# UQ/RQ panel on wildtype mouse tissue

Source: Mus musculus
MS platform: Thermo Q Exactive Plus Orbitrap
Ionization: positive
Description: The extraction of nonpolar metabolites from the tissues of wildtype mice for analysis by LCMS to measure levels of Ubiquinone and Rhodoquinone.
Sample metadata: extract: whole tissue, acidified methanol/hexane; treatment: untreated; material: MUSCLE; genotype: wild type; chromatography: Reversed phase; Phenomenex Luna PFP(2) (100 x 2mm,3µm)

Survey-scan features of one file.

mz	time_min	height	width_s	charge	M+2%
786.605	2.13	2.7e4	129	-	-
708.501	2.17	4.3e4	2	1	-
861.499	2.17	4.1e4	1	-	-
757.471	2.17	3.9e4	1	-	-
701.409	2.17	3.4e4	1	1	-
680.483	2.17	3.0e4	2	1	-
818.466	2.17	2.8e4	1	-	-
801.498	2.17	2.1e4	2	-	-
813.545	2.18	2.6e4	6	-	-
816.709	2.24	3.8e4	13	-	-
813.555	2.24	2.4e4	3	-	-
813.542	2.26	2.4e4	2	-	-
813.674	2.30	2.1e4	2	-	-
816.711	2.41	3.8e4	6	-	-
813.672	2.41	2.3e4	2	-	-
813.543	2.42	2.5e4	3	-	-
680.483	2.44	3.7e4	3	-	-
813.556	2.44	2.4e4	2	-	-
713.445	2.45	4.9e4	1	1	-
708.504	2.45	4.9e4	4	1	-
861.502	2.45	3.7e4	1	-	-
757.469	2.45	3.4e4	1	-	-
601.524	2.45	2.4e4	4	-	-
801.493	2.45	2.4e4	1	-	-
813.680	2.45	2.2e4	11	-	-
813.546	2.47	2.7e4	9	-	-
601.522	2.53	3.0e4	1	-	-
801.495	2.55	4.7e4	1	1	-
601.522	2.55	4.6e4	1	-	-
655.381	2.55	3.5e4	1	-	-
611.354	2.55	2.6e4	1	-	-
699.408	2.55	2.6e4	1	-	-
816.712	2.56	3.5e4	7	-	-
813.669	2.58	2.1e4	1	-	-
816.699	2.61	3.6e4	1	-	-
813.553	2.63	2.6e4	1	-	-
813.680	2.63	2.6e4	10	-	-
816.712	2.67	4.0e4	5	-	-
816.701	2.71	3.8e4	1	-	-
813.673	2.73	2.1e4	1	-	-
